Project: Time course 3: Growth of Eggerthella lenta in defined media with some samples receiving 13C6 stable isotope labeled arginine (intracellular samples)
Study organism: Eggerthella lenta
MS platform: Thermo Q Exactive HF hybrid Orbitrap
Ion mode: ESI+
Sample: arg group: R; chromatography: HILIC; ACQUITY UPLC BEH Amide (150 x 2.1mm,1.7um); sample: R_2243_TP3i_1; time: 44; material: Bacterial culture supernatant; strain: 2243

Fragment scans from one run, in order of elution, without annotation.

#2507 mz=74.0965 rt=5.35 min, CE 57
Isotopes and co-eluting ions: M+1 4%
m=74.0966 h=1.000

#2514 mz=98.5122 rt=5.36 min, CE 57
m=55.9347 h=0.302, m=56.9425 h=0.902, m=57.9350 h=0.039, m=57.9428 h=0.022, m=70.0650 h=0.022, m=72.9372 h=1.000, m=73.9376 h=0.032, m=90.9478 h=0.457

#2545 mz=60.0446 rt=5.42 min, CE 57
m=51.0085 h=0.006, m=60.0447 h=1.000

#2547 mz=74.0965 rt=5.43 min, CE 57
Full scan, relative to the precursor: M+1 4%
m=74.0966 h=1.000

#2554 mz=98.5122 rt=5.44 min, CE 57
m=55.9347 h=0.349, m=56.9425 h=0.891, m=57.9351 h=0.038, m=57.9429 h=0.026, m=70.0654 h=0.027, m=72.9373 h=1.000, m=90.9478 h=0.570

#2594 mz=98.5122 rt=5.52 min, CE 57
m=55.9347 h=0.336, m=56.9425 h=0.833, m=57.9350 h=0.030, m=70.0653 h=0.022, m=72.9373 h=1.000, m=73.9375 h=0.027, m=90.9479 h=0.527

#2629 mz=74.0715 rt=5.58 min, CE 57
m=57.0450 h=1.000

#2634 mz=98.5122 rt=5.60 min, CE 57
m=55.9347 h=0.319, m=56.9425 h=0.845, m=57.9350 h=0.041, m=69.0574 h=0.020, m=70.0651 h=0.031, m=72.9373 h=1.000, m=73.9376 h=0.028, m=90.9478 h=0.610

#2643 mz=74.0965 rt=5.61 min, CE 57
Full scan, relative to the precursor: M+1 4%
m=57.0450 h=0.036, m=74.0965 h=1.000

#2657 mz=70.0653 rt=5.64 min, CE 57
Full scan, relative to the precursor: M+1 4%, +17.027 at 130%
m=68.0497 h=0.022, m=70.0653 h=1.000

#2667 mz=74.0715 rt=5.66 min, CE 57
m=74.0965 h=1.000

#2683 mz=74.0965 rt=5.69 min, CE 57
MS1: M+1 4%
m=74.0966 h=1.000

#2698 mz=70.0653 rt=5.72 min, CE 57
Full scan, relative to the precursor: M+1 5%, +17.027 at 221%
m=68.0496 h=0.018, m=70.0653 h=1.000

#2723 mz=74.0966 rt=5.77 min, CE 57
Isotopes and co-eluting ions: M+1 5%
m=56.0499 h=0.008, m=74.0966 h=1.000

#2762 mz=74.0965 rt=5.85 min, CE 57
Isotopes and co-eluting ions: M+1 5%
m=74.0602 h=0.007, m=74.0966 h=1.000

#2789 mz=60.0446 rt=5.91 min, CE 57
m=55.9269 h=0.010, m=60.0447 h=1.000

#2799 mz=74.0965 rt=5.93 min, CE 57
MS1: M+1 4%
m=74.0966 h=1.000

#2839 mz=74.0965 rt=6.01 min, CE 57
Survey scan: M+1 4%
m=74.0965 h=1.000

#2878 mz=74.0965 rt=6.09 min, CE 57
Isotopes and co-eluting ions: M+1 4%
m=74.0966 h=1.000

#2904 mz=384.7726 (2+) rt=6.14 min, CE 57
m=58.0654 h=0.055, m=62.0603 h=0.044, m=67.0544 h=0.035, m=79.0542 h=0.021, m=81.0701 h=0.160, m=84.0809 h=0.257, m=95.0858 h=0.026, m=99.0442 h=0.039, m=102.0915 h=0.744, m=103.0949 h=0.024, m=123.1170 h=0.116, m=128.1074 h=0.026, m=145.0503 h=0.058, m=202.1078 h=0.133, m=334.7279 h=0.040, m=384.7726 h=1.000, m=585.3762 h=0.096, m=586.3804 h=0.021

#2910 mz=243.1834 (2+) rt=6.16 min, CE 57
m=58.0654 h=0.069, m=62.0603 h=0.133, m=67.0544 h=0.036, m=79.0544 h=0.048, m=81.0700 h=0.223, m=84.0809 h=0.190, m=85.0648 h=0.022, m=95.0856 h=0.039, m=102.0915 h=1.000, m=103.0950 h=0.028, m=123.1170 h=0.244, m=128.1073 h=0.045, m=243.1831 h=0.537, m=302.1963 h=0.253, m=424.3053 h=0.040

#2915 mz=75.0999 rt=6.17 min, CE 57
m=75.0555 h=0.012, m=75.0999 h=1.000

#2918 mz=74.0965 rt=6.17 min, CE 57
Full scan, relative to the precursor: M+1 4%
m=74.0966 h=1.000

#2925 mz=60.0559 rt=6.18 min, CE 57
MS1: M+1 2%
m=60.0559 h=1.000

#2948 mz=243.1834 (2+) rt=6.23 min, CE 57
m=57.0702 h=0.171, m=58.0654 h=0.112, m=62.0604 h=0.149, m=67.0545 h=0.114, m=79.0544 h=0.086, m=81.0700 h=0.319, m=84.0809 h=0.274, m=85.0650 h=0.189, m=99.0441 h=0.092, m=102.0915 h=1.000, m=123.1169 h=0.334, m=145.0499 h=0.159, m=193.1388 h=0.833, m=202.1077 h=0.295, m=215.1521 h=0.106, m=243.1832 h=0.940, m=302.1978 h=0.134, m=345.2383 h=0.193

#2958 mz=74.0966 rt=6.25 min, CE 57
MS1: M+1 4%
m=74.0966 h=1.000

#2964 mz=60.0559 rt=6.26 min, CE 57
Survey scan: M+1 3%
m=60.0559 h=1.000, m=60.0811 h=0.005

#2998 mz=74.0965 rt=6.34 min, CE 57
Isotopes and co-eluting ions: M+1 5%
m=74.0965 h=1.000

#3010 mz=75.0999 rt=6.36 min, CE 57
m=74.0961 h=0.006, m=75.0555 h=0.007, m=75.0635 h=0.007, m=75.0999 h=1.000

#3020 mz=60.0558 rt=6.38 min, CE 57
m=60.0447 h=0.552, m=60.0558 h=1.000, m=60.0639 h=0.476

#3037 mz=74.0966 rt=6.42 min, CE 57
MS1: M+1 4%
m=74.0966 h=1.000

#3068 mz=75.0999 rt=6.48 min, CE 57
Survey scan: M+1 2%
m=58.0290 h=0.006, m=75.0999 h=1.000

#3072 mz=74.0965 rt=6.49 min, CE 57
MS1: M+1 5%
m=74.0966 h=1.000

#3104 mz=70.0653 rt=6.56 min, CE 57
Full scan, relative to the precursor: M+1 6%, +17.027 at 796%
m=68.0498 h=0.029, m=70.0653 h=1.000

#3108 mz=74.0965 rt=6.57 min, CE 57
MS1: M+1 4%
m=74.0966 h=1.000

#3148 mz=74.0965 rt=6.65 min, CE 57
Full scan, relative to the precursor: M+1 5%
m=74.0966 h=1.000

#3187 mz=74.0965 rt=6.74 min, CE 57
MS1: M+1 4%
m=74.0966 h=1.000

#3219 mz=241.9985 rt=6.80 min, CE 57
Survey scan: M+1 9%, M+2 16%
m=169.0761 h=0.006, m=216.0607 h=0.006, m=241.9984 h=1.000

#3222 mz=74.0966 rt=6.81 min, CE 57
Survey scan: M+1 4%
m=74.0966 h=1.000

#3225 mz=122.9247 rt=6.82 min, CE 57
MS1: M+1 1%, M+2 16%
m=54.9441 h=0.963, m=112.8334 h=1.000

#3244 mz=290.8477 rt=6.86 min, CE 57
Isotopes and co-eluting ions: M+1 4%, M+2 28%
m=122.9247 h=1.000, m=206.8860 h=0.116

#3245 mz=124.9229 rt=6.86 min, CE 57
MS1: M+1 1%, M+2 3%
m=64.9738 h=0.386, m=69.0450 h=0.682, m=97.0758 h=0.616, m=109.0761 h=0.501, m=110.0842 h=1.000

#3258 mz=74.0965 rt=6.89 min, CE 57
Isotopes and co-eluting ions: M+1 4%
m=74.0604 h=0.005, m=74.0966 h=1.000

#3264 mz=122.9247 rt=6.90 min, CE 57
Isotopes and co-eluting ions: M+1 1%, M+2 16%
m=59.6602 h=0.863, m=72.7591 h=0.872, m=83.2871 h=0.875, m=94.6007 h=0.833, m=108.8751 h=1.000, m=109.1745 h=0.970

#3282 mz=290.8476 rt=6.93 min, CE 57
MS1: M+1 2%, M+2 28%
m=122.9247 h=1.000, m=206.8861 h=0.118

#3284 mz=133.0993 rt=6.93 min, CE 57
m=86.0965 h=0.233, m=87.0998 h=1.000

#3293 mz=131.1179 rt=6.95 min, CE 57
m=86.0966 h=1.000

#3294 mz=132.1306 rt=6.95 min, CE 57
m=86.0966 h=1.000

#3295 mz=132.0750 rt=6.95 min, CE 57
m=86.0966 h=1.000

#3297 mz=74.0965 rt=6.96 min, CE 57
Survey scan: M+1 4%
m=74.0966 h=1.000

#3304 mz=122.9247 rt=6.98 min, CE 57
m=75.7996 h=1.000, m=81.6285 h=0.753, m=106.0594 h=0.899

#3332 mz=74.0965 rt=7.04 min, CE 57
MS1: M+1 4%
m=74.0601 h=0.006, m=74.0966 h=1.000

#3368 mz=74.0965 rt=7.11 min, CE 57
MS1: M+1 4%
m=74.0966 h=1.000

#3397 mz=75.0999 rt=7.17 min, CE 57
m=50.9728 h=0.006, m=75.0999 h=1.000

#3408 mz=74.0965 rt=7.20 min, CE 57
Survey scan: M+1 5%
m=74.0966 h=1.000

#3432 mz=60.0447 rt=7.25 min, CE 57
m=56.6419 h=1.000

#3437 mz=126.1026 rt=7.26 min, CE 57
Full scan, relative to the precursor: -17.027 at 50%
m=53.9485 h=0.391, m=59.0608 h=0.531, m=68.0497 h=0.469, m=126.1024 h=1.000

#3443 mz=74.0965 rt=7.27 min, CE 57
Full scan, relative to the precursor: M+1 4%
m=74.0965 h=1.000

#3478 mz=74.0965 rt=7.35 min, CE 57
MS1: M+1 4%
m=74.0602 h=0.006, m=74.0966 h=1.000

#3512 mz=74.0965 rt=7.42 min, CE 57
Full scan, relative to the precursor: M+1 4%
m=74.0600 h=0.008, m=74.0966 h=1.000
